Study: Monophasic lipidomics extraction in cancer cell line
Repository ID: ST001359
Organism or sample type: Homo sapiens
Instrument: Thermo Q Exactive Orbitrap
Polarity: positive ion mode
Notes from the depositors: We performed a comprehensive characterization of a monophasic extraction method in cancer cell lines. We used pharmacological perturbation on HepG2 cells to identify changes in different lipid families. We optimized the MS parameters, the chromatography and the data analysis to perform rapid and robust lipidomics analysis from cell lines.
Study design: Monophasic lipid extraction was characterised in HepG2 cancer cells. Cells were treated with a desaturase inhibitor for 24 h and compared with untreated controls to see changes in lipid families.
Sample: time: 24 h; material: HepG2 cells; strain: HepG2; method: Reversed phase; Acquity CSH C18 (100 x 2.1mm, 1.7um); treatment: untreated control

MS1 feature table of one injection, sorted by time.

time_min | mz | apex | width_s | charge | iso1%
0.76 | 384.0042 | 4.6e5 | 5 | - | -
0.76 | 264.8662 | 4.2e5 | 4 | - | -
0.76 | 311.9993 | 3.0e5 | 4 | - | -
0.76 | 529.2435 | 2.3e5 | 5 | - | -
0.78 | 289.1423 | 1.4e6 | 5 | - | -
0.78 | 331.2102 | 1.4e6 | 4 | - | -
0.78 | 664.1195 | 9.1e5 | 12 | 1 | 30
0.78 | 246.1821 | 5.7e5 | 10 | - | -
0.78 | 315.1791 | 3.9e5 | 6 | - | -
0.78 | 369.1324 | 3.2e5 | 6 | - | -
0.78 | 380.0288 | 3.2e5 | 6 | - | -
0.78 | 349.1062 | 3.1e5 | 6 | - | -
0.78 | 405.2266 | 3.1e5 | 5 | - | -
0.78 | 357.1324 | 2.6e5 | 5 | - | -
0.78 | 471.2009 | 2.3e5 | 6 | - | -
0.78 | 389.2519 | 2.1e5 | 4 | - | -
0.80 | 331.1530 | 4.6e5 | 6 | - | -
0.80 | 245.1159 | 3.6e5 | 5 | - | -
0.80 | 284.1382 | 3.1e5 | 7 | - | -
0.80 | 484.2786 | 2.7e5 | 13 | 1 | 30
0.80 | 260.1978 | 2.3e5 | 12 | - | -
0.81 | 483.2013 | 1.3e6 | 7 | 1 | 24
0.81 | 375.2157 | 9.4e5 | 13 | 1 | 20
0.81 | 839.2922 | 2.8e5 | 4 | 1 | 50
0.82 | 467.2063 | 6.0e6 | 7 | 1 | 24
0.82 | 425.1380 | 7.4e5 | 8 | 1 | 22
0.82 | 319.1143 | 3.2e5 | 21 | - | -
0.82 | 301.1997 | 2.6e5 | 7 | - | -
0.82 | 499.1963 | 2.7e5 | 8 | 1 | 26
0.82 | 437.1956 | 2.2e5 | 6 | 1 | 24
0.83 | 451.2114 | 5.1e6 | 6 | 1 | 24
0.83 | 453.1907 | 1.2e6 | 6 | 1 | 23
0.83 | 393.1691 | 2.8e5 | 5 | 1 | 23
0.84 | 317.1161 | 4.3e6 | 20 | - | -
0.84 | 465.1908 | 7.4e5 | 8 | 1 | 25
0.85 | 449.1958 | 4.1e5 | 7 | 1 | 25
0.86 | 479.1700 | 4.3e5 | 4 | 1 | 25
0.86 | 359.2416 | 4.0e5 | 12 | - | -
0.86 | 429.2416 | 3.0e5 | 20 | - | -
0.86 | 318.1194 | 7.7e5 | 20 | 1 | 7
0.87 | 266.1528 | 2.6e5 | 8 | - | -
0.88 | 507.2379 | 4.7e5 | 5 | 1 | 28
0.88 | 469.1856 | 2.5e5 | 8 | - | -
0.89 | 333.1111 | 4.3e5 | 7 | 1 | 17
0.90 | 413.2552 | 3.1e5 | 10 | - | -
0.90 | 451.1767 | 2.6e5 | 6 | 1 | 22
0.90 | 342.2651 | 2.2e5 | 9 | 1 | 23
0.90 | 548.2758 | 2.1e5 | 5 | 1 | 32
0.91 | 327.0085 | 4.4e5 | 365 | 1 | 10
0.93 | 433.2003 | 2.6e5 | 9 | 1 | 27
0.95 | 353.0797 | 4.0e6 | 8 | 1 | 20
0.97 | 414.2864 | 1.1e6 | 9 | 1 | 24
0.97 | 397.2599 | 2.7e5 | 9 | - | -
0.98 | 337.1056 | 1.9e6 | 8 | 1 | 19
0.98 | 344.2806 | 8.1e5 | 8 | 1 | 20
0.98 | 267.1235 | 6.9e5 | 9 | - | -
0.98 | 341.1969 | 3.1e5 | 9 | - | -
0.98 | 323.1862 | 2.9e5 | 9 | 1 | 20
0.99 | 412.3285 | 2.1e5 | 10 | 1 | 21
1.00 | 332.1502 | 9.0e5 | 8 | 1 | 22
1.00 | 315.1237 | 6.6e5 | 8 | 1 | 22
1.00 | 419.2418 | 6.4e5 | 9 | 1 | 23
1.03 | 470.3705 | 3.6e5 | 9 | 1 | 25
1.03 | 430.7894 | 3.1e5 | 28 | - | -
1.03 | 670.7078 | 3.0e5 | 24 | - | -
1.03 | 790.6666 | 2.5e5 | 23 | - | -
1.05 | 288.2905 | 7.6e5 | 9 | 1 | 20
1.05 | 367.2391 | 4.6e5 | 8 | 1 | 28
1.05 | 358.2962 | 2.6e5 | 9 | 1 | 25
1.06 | 271.0754 | 3.4e5 | 38 | 1 | 13
1.07 | 399.1457 | 2.9e6 | 18 | 1 | 16
1.07 | 414.8149 | 8.3e5 | 42 | - | -
1.07 | 534.7745 | 5.5e5 | 33 | - | -
1.07 | 294.8556 | 4.5e5 | 41 | - | -
1.07 | 550.7491 | 3.0e5 | 25 | - | -
1.07 | 298.0977 | 2.8e5 | 25 | - | -
1.07 | 774.6926 | 2.8e5 | 27 | - | -
1.07 | 261.0313 | 2.3e5 | 23 | - | -
1.08 | 370.2962 | 1.4e6 | 8 | 1 | 24
1.10 | 518.8001 | 4.9e5 | 53 | - | -
1.10 | 654.7335 | 4.1e5 | 31 | - | -
1.10 | 353.2099 | 2.8e5 | 9 | 1 | 22
1.10 | 259.0258 | 3.6e5 | 8 | 1 | 10
1.12 | 253.2409 | 3.3e5 | 221 | - | -
1.12 | 528.4125 | 3.2e5 | 10 | - | -
1.13 | 304.3007 | 3.2e6 | 9 | 1 | 23
1.14 | 267.2566 | 2.8e5 | 221 | 1 | 16
1.19 | 254.2487 | 4.2e5 | 7 | 1 | 19
1.19 | 272.2592 | 3.6e5 | 8 | 1 | 18
1.19 | 484.2559 | 2.1e5 | 11 | 1 | 26
1.20 | 466.3540 | 9.8e5 | 9 | 1 | 31
1.21 | 632.7486 | 4.7e5 | 60 | - | -
1.21 | 381.1108 | 7.0e5 | 8 | 1 | 23
1.21 | 752.7057 | 2.8e5 | 58 | - | -
1.22 | 343.1548 | 4.7e5 | 8 | - | -
1.22 | 360.1814 | 4.1e5 | 9 | 1 | 25
1.22 | 638.7592 | 3.4e5 | 41 | - | -
1.23 | 365.1369 | 8.4e5 | 8 | 1 | 21
1.23 | 430.2598 | 2.9e5 | 9 | - | -
1.26 | 398.8405 | 1.1e6 | 92 | - | -
1.26 | 280.2639 | 4.5e5 | 8 | 1 | 17
1.26 | 371.3275 | 2.2e5 | 7 | - | -
1.27 | 274.2746 | 4.5e5 | 169 | 1 | 19
1.27 | 369.3483 | 2.5e5 | 9 | - | -
1.28 | 298.2747 | 3.6e5 | 8 | 1 | 20
1.28 | 768.6776 | 2.5e5 | 59 | - | -
1.29 | 468.3096 | 1.3e6 | 8 | 1 | 24
1.29 | 278.8815 | 8.1e5 | 86 | - | -
1.29 | 334.2957 | 2.7e5 | 8 | - | -
1.29 | 372.3115 | 3.0e6 | 8 | 1 | 23
1.31 | 354.2776 | 2.2e5 | 5 | 1 | 23
1.32 | 708.4907 | 3.4e5 | 10 | 1 | 38
1.32 | 368.2929 | 2.2e5 | 7 | 1 | 22
1.33 | 267.1725 | 4.4e5 | 8 | - | -
1.33 | 468.3695 | 2.2e5 | 9 | 1 | 34
1.35 | 664.4644 | 5.5e5 | 9 | - | -
1.35 | 268.2642 | 3.2e5 | 8 | 1 | 23
1.35 | 286.2743 | 2.4e5 | 9 | - | -
1.36 | 301.1414 | 2.6e6 | 321 | 1 | 18
1.36 | 285.0947 | 4.9e5 | 10 | - | -
1.36 | 648.7183 | 2.8e5 | 69 | - | -
1.37 | 616.7762 | 4.9e5 | 114 | - | -
1.37 | 324.2173 | 2.9e5 | 209 | - | -
1.37 | 665.4678 | 2.2e5 | 9 | - | -
1.38 | 496.8177 | 3.0e5 | 55 | - | -
1.38 | 494.3252 | 4.1e6 | 11 | 1 | 26
1.38 | 568.3410 | 5.1e5 | 9 | 1 | 35
1.38 | 399.2511 | 2.6e5 | 9 | 1 | 21
1.39 | 620.4381 | 7.5e5 | 10 | 1 | 36
1.39 | 850.6807 | 2.1e5 | 133 | - | -
1.41 | 398.3271 | 1.5e6 | 9 | 1 | 26
1.41 | 532.3855 | 9.0e5 | 9 | 1 | 31
1.41 | 576.4118 | 8.4e5 | 10 | 1 | 35
1.42 | 526.2940 | 3.8e5 | 10 | 1 | 32
1.42 | 452.3136 | 2.6e5 | 9 | 1 | 28
1.44 | 488.3593 | 7.7e5 | 9 | 1 | 30
1.45 | 452.2781 | 5.9e5 | 9 | - | -
1.47 | 544.3409 | 3.9e5 | 11 | 1 | 31
1.48 | 258.2795 | 1.2e6 | 8 | 1 | 17
1.48 | 444.3328 | 6.2e5 | 9 | - | -
1.48 | 417.3370 | 4.5e5 | 9 | 1 | 29
1.50 | 400.3063 | 3.1e5 | 9 | 1 | 28
1.52 | 502.2939 | 4.3e5 | 11 | 1 | 29
1.52 | 497.2941 | 2.7e5 | 9 | - | -
1.52 | 318.3007 | 9.8e5 | 8 | 1 | 20
1.52 | 520.3408 | 9.7e5 | 14 | 1 | 29
1.53 | 253.1050 | 5.3e5 | 8 | 1 | 20
1.54 | 482.3252 | 4.2e5 | 8 | 1 | 29
1.55 | 570.3567 | 3.2e5 | 9 | 1 | 35
1.57 | 332.3316 | 1.3e6 | 10 | 1 | 25
1.58 | 528.7546 | 2.9e5 | 106 | - | -
1.60 | 478.2938 | 2.2e5 | 15 | 1 | 26
1.62 | 339.2897 | 2.9e5 | 9 | 1 | 25
1.63 | 300.2901 | 5.6e6 | 9 | 1 | 21
1.63 | 311.1796 | 2.9e5 | 18 | 1 | 27
1.66 | 466.3299 | 9.2e5 | 9 | 1 | 27
1.67 | 508.3409 | 4.0e5 | 11 | - | -
1.67 | 730.7187 | 2.7e5 | 302 | - | -
1.72 | 491.3618 | 3.8e5 | 8 | 1 | 33
1.79 | 546.3563 | 5.9e5 | 15 | 1 | 35
1.83 | 326.3784 | 3.3e5 | 10 | 1 | 25
1.83 | 302.3056 | 2.6e6 | 9 | 1 | 19
1.84 | 284.2949 | 3.4e5 | 10 | 1 | 20
1.86 | 408.3237 | 2.9e5 | 8 | 1 | 26
1.86 | 284.3312 | 2.1e5 | 9 | - | -
1.87 | 400.3424 | 4.7e6 | 9 | 1 | 26
1.87 | 251.1856 | 2.8e5 | 345 | 1 | 16
1.87 | 296.2951 | 2.2e5 | 10 | 1 | 24
1.88 | 329.0056 | 4.2e5 | 365 | - | -
1.88 | 534.2961 | 3.6e5 | 8 | 1 | 29
1.89 | 518.3220 | 8.2e5 | 8 | - | -
1.89 | 300.2899 | 5.8e5 | 9 | - | -
1.89 | 504.3090 | 3.2e5 | 13 | 1 | 31
1.91 | 499.3485 | 2.8e5 | 8 | - | -
1.92 | 519.3249 | 2.2e5 | 8 | - | -
1.94 | 732.5477 | 2.1e5 | 10 | 1 | 45
1.95 | 702.5369 | 2.7e5 | 17 | 1 | 39
1.96 | 658.5108 | 3.4e5 | 22 | 1 | 38
1.98 | 454.2934 | 4.8e6 | 8 | 1 | 24
1.98 | 433.3317 | 6.3e5 | 8 | - | -
1.98 | 476.2756 | 4.4e5 | 8 | - | -
1.98 | 415.3211 | 3.3e5 | 8 | 1 | 32
1.98 | 688.5214 | 3.0e5 | 10 | - | -
1.99 | 402.3583 | 4.6e5 | 9 | 1 | 28
2.00 | 434.3396 | 1.1e6 | 10 | 1 | 23
2.00 | 614.4847 | 4.3e5 | 45 | 1 | 35
2.01 | 426.3583 | 3.2e6 | 9 | 1 | 29
2.05 | 544.3380 | 3.0e5 | 9 | - | -
2.06 | 570.4584 | 4.9e5 | 48 | 1 | 34
2.06 | 644.4951 | 4.2e5 | 10 | 1 | 35
2.07 | 600.4688 | 5.3e5 | 10 | - | -
2.10 | 485.2903 | 2.3e6 | 9 | 1 | 32
2.10 | 526.4321 | 5.5e5 | 216 | - | -
2.10 | 598.3496 | 3.9e5 | 9 | 1 | 38
2.11 | 556.4426 | 6.2e5 | 11 | 1 | 30
2.11 | 530.3483 | 5.5e5 | 9 | 1 | 36
2.11 | 482.4059 | 5.5e5 | 232 | 1 | 27
2.11 | 586.4112 | 5.3e5 | 9 | 1 | 40
2.11 | 523.2465 | 3.8e5 | 9 | 1 | 32
2.11 | 516.3330 | 2.3e5 | 9 | 1 | 32
